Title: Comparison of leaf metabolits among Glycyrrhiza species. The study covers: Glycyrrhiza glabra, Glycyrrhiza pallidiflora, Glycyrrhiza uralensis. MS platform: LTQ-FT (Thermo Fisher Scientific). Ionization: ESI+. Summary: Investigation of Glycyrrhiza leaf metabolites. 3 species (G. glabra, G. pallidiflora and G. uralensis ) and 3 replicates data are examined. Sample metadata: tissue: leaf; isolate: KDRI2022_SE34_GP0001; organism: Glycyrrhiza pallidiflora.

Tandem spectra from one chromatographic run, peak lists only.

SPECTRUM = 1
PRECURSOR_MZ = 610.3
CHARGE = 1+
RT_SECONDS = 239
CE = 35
m/z Int.
195.1 13
236.2 6
365.2 11
366.2 6
368.1 10
397.2 77
398.2 25
436.1 15
448.2 100
449.2 31
577.3 16
578.3 9

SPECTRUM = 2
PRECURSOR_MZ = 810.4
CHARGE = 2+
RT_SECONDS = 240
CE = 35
m/z Int.
666.0 14
680.0 54
722.6 18
727.7 6
735.9 6
736.5 100
788.0 23
793.0 5
793.6 7
994.4 5
1065.5 7
1164.5 22
1165.6 10
1221.6 8

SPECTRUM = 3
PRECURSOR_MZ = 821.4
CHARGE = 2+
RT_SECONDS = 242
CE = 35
m/z Int.
396.4 14
478.2 16
577.2 11
583.5 11
648.3 19
660.2 12
668.6 46
673.5 11
676.8 19
677.5 8
682.6 69
691.1 23
693.8 9
702.1 12
725.1 27
726.2 8
733.5 19
738.7 20
739.4 18
791.3 16
799.1 17
803.8 19
804.5 35
812.7 100
813.5 19
962.3 17
1070.5 15
1076.6 13
1133.6 31
1134.6 15
1169.5 42
1170.4 16
1226.5 47
1227.6 26
1246.6 42
1247.6 21

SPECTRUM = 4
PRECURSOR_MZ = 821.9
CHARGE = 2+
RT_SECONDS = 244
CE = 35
m/z Int.
396.3 11
478.2 19
577.4 12
583.5 13
622.5 14
648.3 15
660.4 10
668.6 55
669.4 13
677.1 32
682.5 66
691.1 25
693.6 13
702.1 17
724.9 14
725.5 13
733.7 22
738.8 28
739.5 21
747.5 11
798.8 12
799.4 17
804.3 56
805.1 25
812.8 100
813.5 18
962.5 14
1070.4 10
1133.5 33
1134.6 16
1169.5 37
1170.5 18
1226.5 34
1227.6 19
1246.6 29
1247.6 16

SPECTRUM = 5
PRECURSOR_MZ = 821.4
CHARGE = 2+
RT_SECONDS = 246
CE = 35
m/z Int.
396.4 11
478.3 16
577.4 13
583.3 15
648.3 13
659.8 14
668.5 53
669.5 10
673.6 12
677.6 11
682.5 77
690.7 12
701.9 13
725.1 22
730.5 16
733.6 17
738.9 23
739.5 22
747.5 10
791.6 13
798.9 12
799.7 18
804.2 46
805.1 22
812.8 100
813.7 30
962.5 16
1070.5 11
1133.6 22
1134.6 15
1169.5 27
1170.5 18
1226.5 33
1227.5 23
1246.6 37
1247.7 19

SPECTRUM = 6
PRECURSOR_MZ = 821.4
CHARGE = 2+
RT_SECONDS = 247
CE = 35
m/z Int.
396.2 13
478.3 30
577.5 14
583.4 15
648.4 23
660.5 14
668.6 55
676.8 29
682.5 100
690.8 26
691.5 16
702.0 22
724.8 29
725.5 13
733.5 23
739.0 45
747.6 19
771.0 15
799.1 41
804.1 79
804.9 13
812.4 50
813.2 95
962.5 18
1059.4 12
1070.5 17
1076.6 16
1133.5 48
1134.6 16
1141.6 22
1169.5 53
1170.6 23
1226.5 62
1227.6 41
1246.6 47
1247.5 17

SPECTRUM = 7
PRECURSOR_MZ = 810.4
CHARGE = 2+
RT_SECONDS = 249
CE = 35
m/z Int.
666.0 17
680.0 54
722.6 15
736.5 100
787.9 12
788.5 7
793.1 8
994.5 5
1065.4 7
1164.5 17
1165.6 7
1221.6 7
1222.6 4

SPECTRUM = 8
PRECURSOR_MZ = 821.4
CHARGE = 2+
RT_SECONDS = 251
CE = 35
m/z Int.
396.2 16
421.3 16
478.3 21
583.3 14
648.3 18
660.0 22
668.5 52
676.9 21
680.4 14
682.5 100
690.8 15
691.5 12
693.7 12
702.0 23
725.0 23
733.3 15
734.0 17
739.1 41
747.5 12
771.2 14
799.1 43
804.2 85
805.0 17
812.4 37
813.1 76
962.5 13
1059.4 12
1070.5 14
1133.5 30
1134.5 21
1169.5 54
1170.5 26
1226.6 45
1227.6 22
1246.6 43
1247.8 16

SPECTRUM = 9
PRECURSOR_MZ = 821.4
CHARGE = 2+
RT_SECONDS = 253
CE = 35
m/z Int.
396.3 12
421.3 11
478.3 22
577.5 12
648.3 22
660.5 10
668.2 32
668.9 25
676.9 17
682.2 65
682.8 26
690.9 13
693.3 12
702.1 23
724.7 13
725.5 12
733.7 26
738.7 35
739.4 19
799.1 23
804.2 52
812.8 100
813.6 17
962.5 12
963.5 10
1059.4 11
1070.3 11
1133.6 31
1134.7 14
1141.6 12
1169.5 44
1170.6 15
1226.5 47
1227.6 26
1246.5 35
1247.6 21

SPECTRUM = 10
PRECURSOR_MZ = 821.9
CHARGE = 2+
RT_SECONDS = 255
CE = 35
m/z Int.
396.3 12
421.2 15
478.4 15
577.4 13
648.4 14
660.0 11
668.5 51
676.9 19
680.4 14
682.2 61
683.0 27
690.7 23
725.0 13
725.6 11
734.0 21
739.0 37
747.3 13
748.1 16
790.8 14
792.1 14
799.3 38
804.3 49
805.1 22
812.8 100
813.5 25
962.4 14
1133.5 39
1134.5 15
1169.4 30
1170.4 14
1226.6 43
1227.6 17
1228.7 15
1246.6 33
1247.5 15
1363.6 12

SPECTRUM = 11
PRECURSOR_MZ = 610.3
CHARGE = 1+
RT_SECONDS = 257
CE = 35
m/z Int.
195.2 15
236.2 6
365.2 10
366.2 10
368.2 10
369.3 5
397.2 69
398.2 54
436.2 12
437.2 7
448.2 100
449.3 65
577.3 11
578.3 19
592.2 4

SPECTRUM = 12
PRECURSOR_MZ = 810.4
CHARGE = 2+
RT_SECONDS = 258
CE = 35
m/z Int.
666.0 17
680.0 59
722.4 10
723.1 4
728.0 5
736.5 100
788.0 22
793.3 8
994.4 5
1065.5 9
1164.5 19
1165.6 7
1221.5 8
1222.6 4

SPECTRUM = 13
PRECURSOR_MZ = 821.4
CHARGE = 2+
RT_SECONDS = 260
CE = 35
m/z Int.
396.4 26
478.4 23
583.3 27
648.3 31
659.6 13
660.5 15
668.5 85
677.5 17
682.5 100
690.8 20
693.3 21
701.8 28
725.2 35
733.6 33
738.9 45
739.5 28
790.9 19
799.2 41
804.2 76
805.0 26
812.4 47
813.1 99
962.5 31
1042.4 17
1059.5 20
1070.5 25
1076.5 13
1133.5 50
1134.5 18
1169.5 62
1170.6 26
1226.5 52
1227.6 30
1246.6 62
1247.6 25
1363.6 16

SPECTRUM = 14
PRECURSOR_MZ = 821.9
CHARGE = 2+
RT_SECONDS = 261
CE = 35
m/z Int.
396.3 17
478.3 18
577.3 11
583.5 11
648.4 14
668.6 56
677.0 23
680.4 14
682.5 81
683.5 11
691.0 22
693.5 12
702.2 32
724.8 16
725.6 11
730.3 15
733.6 16
739.0 50
791.5 10
792.4 12
799.6 13
800.8 12
804.2 60
805.0 27
812.7 100
813.7 32
962.5 15
1070.5 12
1133.5 22
1134.5 15
1169.5 33
1170.5 21
1226.4 35
1227.5 25
1246.6 40
1247.6 26

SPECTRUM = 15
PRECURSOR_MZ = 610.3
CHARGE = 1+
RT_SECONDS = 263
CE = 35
m/z Int.
195.1 14
236.1 6
365.2 10
366.2 7
368.2 8
397.3 69
398.3 38
436.2 14
437.2 5
448.2 100
449.3 52
577.3 14
578.3 13

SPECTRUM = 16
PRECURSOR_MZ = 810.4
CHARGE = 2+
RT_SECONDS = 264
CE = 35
m/z Int.
666.0 16
680.0 52
722.6 16
727.6 5
736.5 100
788.0 18
793.3 10
994.4 5
1065.5 9
1164.5 19
1165.6 8
1221.5 9

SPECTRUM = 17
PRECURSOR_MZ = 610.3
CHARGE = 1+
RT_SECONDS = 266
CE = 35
m/z Int.
195.0 16
236.1 6
365.3 10
366.3 9
368.2 9
369.2 4
397.2 75
398.3 43
436.2 16
437.3 7
448.2 100
449.2 56
577.3 14
578.3 15
592.3 5

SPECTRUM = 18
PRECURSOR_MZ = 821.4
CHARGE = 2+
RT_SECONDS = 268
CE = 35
m/z Int.
396.3 15
478.2 27
577.4 17
648.4 19
668.5 64
674.0 20
677.1 26
680.4 12
682.6 100
690.9 19
701.9 12
725.1 27
730.3 16
733.4 12
739.0 51
790.7 12
791.8 16
795.7 12
798.8 21
799.5 22
803.9 23
804.5 62
812.4 28
813.1 64
962.4 23
1070.4 17
1133.6 38
1134.5 21
1141.6 12
1169.5 49
1170.5 22
1226.5 56
1227.6 21
1246.6 42
1247.7 23
1363.7 13

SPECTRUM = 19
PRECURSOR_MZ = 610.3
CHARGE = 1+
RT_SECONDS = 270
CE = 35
m/z Int.
195.1 13
236.2 6
365.3 10
368.2 9
397.3 78
398.3 19
436.2 13
448.2 100
449.2 25
577.3 18
578.3 7

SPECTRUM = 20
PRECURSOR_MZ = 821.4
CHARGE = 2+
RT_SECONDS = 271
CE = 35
m/z Int.
396.2 16
478.4 13
577.4 10
648.5 16
660.1 9
668.5 59
676.9 17
680.3 11
682.5 89
690.9 13
693.6 14
701.9 18
724.8 11
725.4 15
730.5 15
733.6 34
739.0 34
747.7 10
791.4 10
799.4 20
804.2 57
804.9 21
812.7 100
813.5 18
962.5 15
1070.6 11
1133.6 31
1134.6 15
1141.5 9
1169.5 35
1170.5 22
1226.5 41
1227.7 23
1246.6 39
1247.6 20
1363.6 14

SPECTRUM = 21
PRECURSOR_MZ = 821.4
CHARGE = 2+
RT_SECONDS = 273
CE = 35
m/z Int.
396.3 20
478.3 23
583.5 11
631.3 9
648.4 16
668.6 60
669.6 17
673.7 11
676.8 13
677.4 9
680.4 10
682.5 80
683.4 12
691.0 18
693.3 10
702.1 20
725.0 31
733.7 25
739.0 48
791.5 9
799.1 29
800.0 15
804.3 62
805.1 21
812.7 100
813.6 42
962.5 15
1133.5 38
1134.6 15
1141.5 12
1169.5 43
1170.5 21
1226.5 45
1227.6 36
1246.6 38
1247.6 25

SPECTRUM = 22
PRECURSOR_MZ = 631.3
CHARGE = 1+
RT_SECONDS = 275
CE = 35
m/z Int.
365.3 5
387.2 7
599.3 100

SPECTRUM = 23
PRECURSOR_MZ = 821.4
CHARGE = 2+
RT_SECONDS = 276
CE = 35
m/z Int.
478.3 28
577.3 15
648.7 17
668.3 52
668.9 35
676.9 25
677.5 19
682.3 72
683.0 37
690.8 17
691.4 13
724.8 13
725.5 19
733.4 18
739.0 60
747.6 14
790.7 18
792.1 20
795.9 20
799.2 31
804.2 58
804.9 20
812.7 100
813.5 14
962.5 17
1070.5 17
1076.6 13
1133.6 48
1134.5 14
1141.4 15
1169.5 39
1170.6 35
1226.6 43
1227.7 20
1246.6 53
1247.7 22

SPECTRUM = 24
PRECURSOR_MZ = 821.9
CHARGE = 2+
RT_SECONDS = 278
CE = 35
m/z Int.
396.5 10
478.2 14
583.4 11
648.5 9
660.1 15
668.3 27
669.1 19
673.7 13
677.1 22
682.3 44
683.1 22
690.9 18
693.7 12
701.9 10
725.2 21
733.6 22
738.8 21
739.6 17
799.2 19
803.8 15
804.6 44
812.7 100
813.6 30
962.4 10
1070.5 13
1133.6 26
1134.5 11
1141.5 9
1169.5 37
1170.5 20
1226.5 31
1227.4 22
1228.6 8
1246.6 35
1247.6 15
1363.7 10

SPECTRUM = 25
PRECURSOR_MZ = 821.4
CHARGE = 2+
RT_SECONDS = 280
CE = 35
m/z Int.
396.2 16
478.3 33
577.4 14
583.4 13
648.5 15
659.6 11
668.4 63
669.7 14
673.9 15
677.0 31
682.5 84
690.9 29
693.4 12
701.8 14
725.1 43
733.7 25
739.0 51
747.3 12
748.1 12
799.1 19
804.2 49
805.0 17
812.6 100
813.6 11
962.4 13
1059.4 13
1070.3 20
1076.5 12
1133.5 36
1134.5 16
1169.4 39
1170.6 18
1226.6 55
1227.6 24
1246.5 38
1247.6 18

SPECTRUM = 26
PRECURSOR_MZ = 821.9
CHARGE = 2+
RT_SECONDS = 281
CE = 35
m/z Int.
421.2 13
478.3 18
577.4 16
600.9 12
648.3 28
659.5 15
668.3 47
669.0 24
677.1 26
682.4 63
683.0 42
691.1 18
693.5 16
702.1 27
724.8 25
725.5 16
733.6 24
739.0 42
747.2 15
791.2 13
799.3 28
804.3 46
805.1 33
812.7 100
813.5 46
962.5 13
1070.5 16
1133.5 36
1134.6 17
1141.5 14
1169.5 36
1170.6 25
1226.6 48
1227.5 22
1246.6 43
1247.7 23

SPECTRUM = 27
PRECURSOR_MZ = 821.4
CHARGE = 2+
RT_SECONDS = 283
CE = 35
m/z Int.
396.3 10
421.3 11
478.3 19
577.3 11
583.3 11
648.3 18
659.6 10
668.5 55
669.6 15
673.7 12
677.0 29
682.5 69
691.0 24
702.0 19
725.1 32
733.4 18
734.2 14
739.1 33
791.2 13
799.1 21
804.2 53
805.0 31
812.7 100
813.5 38
962.4 12
1070.5 11
1133.5 24
1134.6 14
1141.5 11
1169.4 32
1170.4 16
1226.5 41
1227.5 20
1246.6 25
1247.6 21
1363.6 10

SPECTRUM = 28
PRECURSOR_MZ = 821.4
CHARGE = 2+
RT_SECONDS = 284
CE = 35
m/z Int.
396.3 22
478.2 28
577.4 18
648.5 20
668.3 52
668.9 29
673.7 13
677.1 44
682.5 91
690.7 24
691.5 16
701.9 19
724.8 21
725.5 15
730.5 17
733.7 40
739.0 54
747.2 15
791.6 15
795.8 14
798.9 19
804.3 67
805.0 17
812.7 100
813.5 22
962.4 17
1070.4 23
1133.5 41
1134.5 16
1169.5 50
1170.5 26
1226.5 52
1227.5 35
1246.6 44
1247.6 26
1363.7 16

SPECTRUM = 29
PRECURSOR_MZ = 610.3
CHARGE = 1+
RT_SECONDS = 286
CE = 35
m/z Int.
195.1 17
236.2 9
365.2 10
366.3 7
368.2 9
369.2 6
397.3 75
398.3 48
436.1 16
437.2 7
448.2 100
449.3 68
577.3 13
578.3 17
592.3 5

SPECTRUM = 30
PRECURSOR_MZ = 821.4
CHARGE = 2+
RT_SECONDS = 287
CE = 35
m/z Int.
396.2 17
478.3 20
577.4 15
583.5 18
648.3 18
659.9 17
668.5 70
673.7 13
677.0 38
682.3 58
682.9 35
690.9 19
701.8 18
724.8 29
725.6 19
733.6 25
738.9 48
747.6 20
771.4 13
791.0 17
798.9 22
804.4 83
812.7 100
813.6 14
962.4 18
1059.6 17
1070.5 21
1133.5 44
1134.7 12
1141.6 18
1169.5 49
1170.5 17
1226.5 47
1227.6 22
1246.6 48
1247.6 24
